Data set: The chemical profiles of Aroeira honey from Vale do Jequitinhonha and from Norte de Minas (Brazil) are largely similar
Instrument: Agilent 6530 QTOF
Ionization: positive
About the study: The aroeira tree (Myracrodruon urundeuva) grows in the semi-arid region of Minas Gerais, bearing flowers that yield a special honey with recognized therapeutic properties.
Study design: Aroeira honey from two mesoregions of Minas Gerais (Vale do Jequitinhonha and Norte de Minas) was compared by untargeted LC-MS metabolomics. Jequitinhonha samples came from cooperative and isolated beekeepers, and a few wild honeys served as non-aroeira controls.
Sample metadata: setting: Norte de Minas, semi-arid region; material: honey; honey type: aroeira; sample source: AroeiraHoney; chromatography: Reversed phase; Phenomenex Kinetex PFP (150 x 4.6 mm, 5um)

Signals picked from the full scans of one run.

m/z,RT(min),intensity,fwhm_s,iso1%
162.056,9.58,1.4e3,7,-
161.061,9.58,1.3e3,8,-
321.096,9.58,1.3e3,6,-
381.142,9.59,3.3e3,12,32
116.049,9.59,1.9e3,5,-
313.119,9.59,1.9e3,6,-
273.125,9.59,1.9e3,7,-
112.955,9.59,1.6e3,19,-
399.124,9.59,1.5e3,9,-
421.165,9.59,1.4e3,5,-
265.025,9.59,1.1e3,3,-
195.087,9.59,1.0e3,4,-
389.178,9.60,1.9e3,5,31
159.092,9.60,1.9e3,5,-
265.134,9.60,1.2e3,3,-
305.157,9.60,1.1e3,8,-
393.207,9.61,1.2e3,10,-
216.128,9.61,1.2e3,13,-
173.108,9.62,3.7e3,4,-
394.142,9.62,2.4e3,4,-
118.065,9.62,1.9e3,6,-
261.130,9.62,1.5e3,21,-
360.126,9.62,1.4e3,3,-
128.050,9.63,1.6e3,5,-
105.034,9.63,1.3e3,12,-
289.163,9.63,4.2e3,9,-
260.092,9.63,3.3e3,4,-
319.173,9.63,3.3e3,4,-
285.122,9.63,1.7e3,12,-
209.077,9.63,1.3e3,10,-
239.083,9.63,1.1e3,8,-
361.127,9.64,2.3e3,5,-
349.099,9.64,1.7e3,19,-
249.110,9.64,1.4e3,3,-
132.044,9.64,1.3e3,4,-
230.014,9.64,1.3e3,3,-
363.119,9.64,1.1e3,6,-
336.109,9.64,1.1e3,4,-
126.969,9.64,1.0e3,6,-
345.151,9.65,2.1e3,5,-
409.184,9.65,1.8e3,5,-
214.179,9.65,1.3e3,4,-
413.074,9.65,1.1e3,9,-
110.975,9.66,2.7e3,31,-
307.116,9.66,2.2e3,4,-
158.096,9.66,2.0e3,7,-
293.102,9.66,1.8e3,4,-
350.113,9.66,1.3e3,4,-
276.182,9.67,1.7e3,4,-
166.086,9.67,1.6e3,4,-
439.185,9.67,1.2e3,3,-
463.173,9.67,1.1e3,5,-
334.223,9.68,3.4e3,4,-
337.089,9.68,2.0e3,6,-
349.132,9.68,1.6e3,5,-
267.114,9.69,4.4e3,7,-
122.067,9.69,2.2e3,5,-
268.114,9.69,1.4e3,9,-
195.065,9.69,4.1e3,5,-
245.131,9.69,2.4e3,3,-
126.091,9.69,1.2e3,4,-
167.067,9.70,1.1e3,14,-
162.112,9.71,1.2e3,34,-
367.129,9.72,2.7e3,6,32
310.126,9.72,2.4e3,6,-
161.064,9.72,1.9e3,8,-
115.054,9.72,1.3e3,5,-
233.134,9.72,1.1e3,6,-
215.125,9.73,1.7e3,9,-
211.132,9.73,1.6e3,5,-
142.064,9.73,1.1e3,4,-
149.060,9.74,2.0e3,10,-
120.953,9.74,1.3e3,13,-
211.087,9.74,1.2e3,8,-
110.069,9.74,1.7e3,14,-
223.099,9.74,1.1e3,5,-
341.265,9.74,1.1e3,3,-
345.150,9.75,3.0e3,4,-
109.065,9.75,1.9e3,23,-
151.112,9.75,1.7e3,6,-
349.141,9.75,1.3e3,7,-
283.170,9.75,1.0e3,4,-
123.044,9.75,1.0e3,6,-
209.115,9.76,4.5e3,4,-
123.116,9.76,1.6e3,9,-
271.087,9.77,2.4e3,5,-
414.269,9.77,2.2e3,18,-
212.117,9.77,1.1e3,3,-
363.198,9.77,1.1e3,6,-
331.129,9.78,4.3e3,15,22
533.221,9.78,2.1e3,5,-
279.159,9.78,1.4e3,17,-
371.122,9.78,1.1e3,12,-
253.104,9.79,3.0e3,5,-
171.053,9.79,1.8e3,4,-
407.180,9.79,1.6e3,7,-
244.941,9.79,1.8e3,47,-
216.979,9.79,1.1e3,23,-
304.119,9.79,1.1e3,8,-
261.128,9.80,1.5e3,11,-
284.112,9.81,3.6e3,39,-
293.103,9.81,3.0e3,6,-
415.255,9.81,2.1e3,4,30
349.099,9.81,1.8e3,11,-
247.027,9.81,1.1e3,3,-
195.092,9.82,4.7e3,4,-
225.104,9.82,2.2e3,5,-
432.279,9.82,2.0e3,5,-
167.070,9.82,1.9e3,7,-
145.050,9.82,1.7e3,3,-
307.050,9.82,1.5e3,3,-
152.984,9.82,1.1e3,26,-
293.101,9.83,2.6e3,6,-
229.096,9.83,1.9e3,6,-
324.134,9.84,4.0e3,4,-
127.039,9.84,2.1e3,9,-
213.104,9.84,1.9e3,5,-
337.089,9.84,1.8e3,2,-
309.161,9.84,1.7e3,5,-
283.170,9.85,1.3e3,4,-
303.139,9.85,2.0e3,10,-
126.968,9.85,1.4e3,6,-
274.128,9.85,1.4e3,5,-
109.071,9.85,1.3e3,8,-
305.153,9.85,1.1e3,11,-
109.029,9.85,1.1e3,9,-
336.107,9.86,2.0e3,3,-
357.149,9.86,1.6e3,5,-
128.071,9.87,4.4e3,5,-
493.196,9.87,1.3e3,3,-
152.982,9.87,1.2e3,5,-
245.082,9.87,1.1e3,6,-
227.119,9.88,3.1e3,5,-
241.133,9.88,1.9e3,2,-
451.215,9.88,1.8e3,5,-
128.107,9.88,1.2e3,7,-
434.170,9.88,1.2e3,3,-
123.117,9.88,1.0e3,9,-
361.116,9.89,1.9e3,4,-
374.150,9.89,1.0e3,4,-
265.022,9.90,1.6e3,14,-
285.160,9.90,1.3e3,5,-
441.798,9.90,1.2e3,7,-
513.159,9.90,4.3e3,4,-
344.149,9.90,1.2e3,7,-
125.058,9.90,1.1e3,7,-
261.130,9.91,1.6e3,6,-
250.145,9.91,1.4e3,4,-
131.085,9.92,3.5e3,5,-
333.151,9.92,2.2e3,8,-
307.115,9.92,1.7e3,8,-
145.102,9.92,1.4e3,7,-
188.071,9.92,1.1e3,12,-
172.040,9.93,1.8e3,4,-
329.173,9.93,1.5e3,9,-
136.112,9.93,1.3e3,40,-
372.223,9.93,1.2e3,3,-
145.100,9.93,1.1e3,8,-
375.120,9.93,1.1e3,5,-
142.123,9.94,2.3e3,7,-
153.054,9.94,1.6e3,6,-
135.081,9.94,1.2e3,14,-
191.107,9.95,2.7e3,3,-
167.105,9.95,1.5e3,4,-
297.096,9.95,1.4e3,6,-
210.117,9.95,1.4e3,5,-
183.102,9.95,1.4e3,10,-
110.008,9.96,2.6e3,102,-
349.103,9.96,2.0e3,11,-
547.198,9.96,1.5e3,8,-
308.110,9.96,1.4e3,8,-
163.112,9.96,1.4e3,8,-
352.213,9.96,1.3e3,4,-
289.125,9.96,1.3e3,13,-
125.096,9.96,1.1e3,11,-
437.233,9.96,1.1e3,7,-
304.176,9.96,3.7e3,5,-
215.125,9.96,1.6e3,20,-
376.169,9.96,1.5e3,3,-
170.117,9.96,1.4e3,5,-
225.107,9.96,1.2e3,7,-
126.947,9.96,1.1e3,4,-
233.136,9.96,1.1e3,7,-
162.090,9.97,1.1e3,15,-
267.113,9.98,3.0e3,6,26
273.096,9.98,1.4e3,17,-
293.128,9.99,1.4e3,12,-
194.116,10.00,1.1e3,6,-
131.068,10.00,1.1e3,13,-
159.067,10.01,4.7e3,4,-
109.101,10.01,3.2e3,6,-
309.125,10.01,2.3e3,10,33
333.147,10.01,2.2e3,6,-
160.074,10.01,2.2e3,4,-
391.156,10.01,1.4e3,6,-
261.126,10.01,1.2e3,10,-
325.125,10.01,3.4e3,5,28
384.156,10.01,2.4e3,4,42
330.134,10.01,2.2e3,4,-
230.078,10.01,1.2e3,15,-
331.131,10.01,1.2e3,7,-
289.162,10.02,1.9e3,5,-
220.133,10.02,1.4e3,3,-
158.095,10.02,1.4e3,8,-
201.120,10.02,1.2e3,8,-
226.144,10.02,1.1e3,7,-
309.122,10.03,2.1e3,6,-
105.034,10.03,1.3e3,22,-
303.147,10.03,1.1e3,5,-
146.060,10.04,2.3e3,12,-
399.154,10.04,1.1e3,7,-
186.149,10.05,1.4e3,13,-
393.107,10.05,1.3e3,4,-
353.149,10.05,1.1e3,7,-
149.056,10.06,1.4e3,4,-
377.173,10.06,1.3e3,8,-
127.073,10.06,1.3e3,34,-
124.039,10.06,1.1e3,15,-
245.079,10.06,1.1e3,4,-
130.030,10.06,1.1e3,4,-
373.035,10.06,1.1e3,3,-
155.034,10.07,2.7e3,4,-
151.076,10.07,1.8e3,5,-
211.089,10.07,1.5e3,8,-
259.151,10.07,1.5e3,10,-
549.216,10.07,1.3e3,13,-
109.070,10.07,1.3e3,4,-
247.029,10.07,1.2e3,6,-
441.299,10.07,1.1e3,13,-
303.142,10.07,1.1e3,3,-
179.070,10.08,4.5e3,5,-
127.039,10.08,3.4e3,8,-
363.200,10.08,2.8e3,4,-
147.044,10.08,1.7e3,4,-
279.160,10.08,1.7e3,35,-
315.156,10.08,1.5e3,6,-
251.089,10.08,1.1e3,8,-
323.054,10.08,1.1e3,3,-
255.109,10.09,3.3e3,5,-
151.111,10.09,2.4e3,7,-
167.070,10.09,1.5e3,4,-
297.237,10.09,1.4e3,4,-
114.091,10.09,1.3e3,18,-
169.121,10.09,1.2e3,4,-
353.110,10.10,2.5e3,8,-
261.056,10.10,1.9e3,3,-
343.128,10.10,1.7e3,3,-
533.219,10.10,1.2e3,5,-
132.044,10.11,3.5e3,8,-
136.075,10.11,2.5e3,5,-
357.153,10.11,1.3e3,5,-
321.126,10.11,1.2e3,10,-
533.225,10.11,1.1e3,5,-
194.081,10.12,4.9e3,4,-
383.097,10.12,4.2e3,5,-
423.088,10.12,2.9e3,4,-
133.062,10.12,2.1e3,4,-
176.071,10.12,2.1e3,5,-
362.192,10.12,1.3e3,3,-
377.088,10.12,1.2e3,4,-
279.156,10.12,1.1e3,9,-
230.081,10.12,1.1e3,4,-
206.081,10.12,3.5e3,4,-
150.091,10.12,2.6e3,4,-
384.105,10.12,1.3e3,3,-
207.099,10.12,1.2e3,5,-
300.123,10.13,3.9e3,4,-
148.075,10.13,2.6e3,5,-
254.118,10.13,2.6e3,4,-
145.051,10.13,1.4e3,8,-
360.164,10.13,1.3e3,8,-
245.081,10.13,1.2e3,6,-
150.128,10.13,1.1e3,5,-
367.078,10.14,5.0e3,7,26
476.307,10.14,2.3e3,4,-
308.113,10.14,1.9e3,28,-
107.049,10.14,1.1e3,16,-
333.186,10.15,2.4e3,7,-
314.129,10.15,2.1e3,4,-
109.028,10.15,2.0e3,6,-
267.115,10.15,1.2e3,11,-
289.124,10.15,1.1e3,8,-
459.278,10.16,1.8e3,4,-
103.054,10.16,1.3e3,8,-
385.141,10.16,1.1e3,7,-
251.125,10.16,1.1e3,5,-
145.047,10.16,1.1e3,6,-
262.108,10.16,1.1e3,10,-
227.110,10.17,2.7e3,8,-
195.055,10.17,1.5e3,4,-
425.170,10.17,1.3e3,5,-
217.105,10.17,1.3e3,6,-
547.200,10.17,1.2e3,7,-
162.091,10.17,4.0e3,7,-
381.145,10.17,3.4e3,91,-
333.149,10.17,1.9e3,3,-
141.958,10.17,1.3e3,16,-
111.043,10.17,1.1e3,6,-
455.181,10.18,4.3e3,5,35
211.028,10.18,2.5e3,4,-
211.086,10.18,1.3e3,8,-
414.165,10.18,1.2e3,3,-
112.078,10.18,1.1e3,4,-
309.159,10.19,4.2e3,5,28
180.103,10.19,3.9e3,5,-
109.066,10.19,2.0e3,5,-
200.106,10.19,1.5e3,7,-
134.060,10.20,1.6e3,7,-
213.072,10.20,1.6e3,6,-
388.132,10.20,1.3e3,16,-
193.016,10.20,1.3e3,3,-
375.123,10.20,1.2e3,10,-
517.224,10.20,1.1e3,9,-
409.183,10.21,2.0e3,4,-
335.101,10.21,1.9e3,11,-
353.153,10.21,1.8e3,11,-
387.142,10.21,1.6e3,3,-
303.145,10.21,1.1e3,10,-
118.086,10.22,3.4e3,60,-
114.095,10.22,1.4e3,3,-
151.111,10.22,1.3e3,4,-
259.152,10.22,1.3e3,11,-
223.095,10.22,1.2e3,12,-
433.140,10.22,1.1e3,5,-
170.998,10.22,1.1e3,9,-
209.155,10.23,1.7e3,5,-
111.045,10.23,1.5e3,7,-
495.243,10.23,1.4e3,4,-
297.240,10.23,1.4e3,25,-
112.955,10.23,1.3e3,18,-
149.093,10.23,1.7e3,5,-
149.060,10.23,1.6e3,15,-
125.096,10.23,1.3e3,5,-
365.109,10.24,1.2e3,9,-
274.107,10.24,1.2e3,5,-
283.105,10.25,1.8e3,10,-
341.137,10.25,1.6e3,4,-
441.802,10.25,1.4e3,29,-
241.096,10.26,2.0e3,4,-
261.126,10.26,1.6e3,23,-
111.089,10.26,1.5e3,15,-
323.140,10.26,1.5e3,4,-
373.145,10.26,1.1e3,5,-
181.084,10.26,1.1e3,6,-
269.129,10.27,3.4e3,4,-
297.095,10.27,2.0e3,7,-
251.119,10.27,1.5e3,5,-
134.893,10.27,1.4e3,8,-
215.127,10.27,1.2e3,8,-
385.147,10.27,1.1e3,8,-
159.067,10.28,4.3e3,5,-
297.242,10.28,1.5e3,7,-
351.139,10.28,1.8e3,6,-
109.067,10.28,1.6e3,11,-
306.113,10.28,1.3e3,3,-
201.123,10.28,1.3e3,17,-
116.930,10.28,1.1e3,18,-
119.085,10.29,3.9e3,4,-
165.126,10.29,3.5e3,4,-
161.132,10.29,3.1e3,3,-
309.100,10.29,3.0e3,6,-
123.115,10.29,1.7e3,18,-
308.109,10.29,1.4e3,8,-
150.124,10.29,1.3e3,20,-
131.085,10.29,1.3e3,7,-
217.104,10.29,1.1e3,3,-
165.054,10.29,1.1e3,4,-
439.186,10.30,3.2e3,4,-
147.117,10.30,2.3e3,4,-
367.066,10.30,1.6e3,18,-
475.210,10.30,1.5e3,4,-
161.062,10.30,1.5e3,5,-
160.075,10.30,1.4e3,7,-
262.109,10.30,1.3e3,7,-
165.090,10.30,1.1e3,4,-
135.117,10.31,2.0e3,5,-
416.249,10.31,1.7e3,4,-
293.126,10.31,1.4e3,6,-
369.146,10.31,1.4e3,8,-
399.224,10.32,1.2e3,3,-
349.099,10.33,2.9e3,26,-
289.126,10.33,1.3e3,12,-
167.106,10.33,1.2e3,19,-
122.070,10.33,1.1e3,5,-
245.078,10.33,1.1e3,5,-
179.069,10.33,1.3e3,6,-
367.128,10.34,4.2e3,4,23
288.123,10.34,2.9e3,4,-
124.040,10.34,1.2e3,3,-
105.034,10.34,1.2e3,21,-
348.127,10.35,2.0e3,4,-
181.053,10.35,1.3e3,2,-
329.167,10.35,1.2e3,5,-
441.298,10.35,1.2e3,16,-
365.104,10.35,1.1e3,5,-
121.028,10.36,2.0e3,12,-
287.109,10.36,1.3e3,8,-
161.058,10.36,1.1e3,3,-
388.131,10.37,1.3e3,7,-
217.106,10.38,1.5e3,13,-
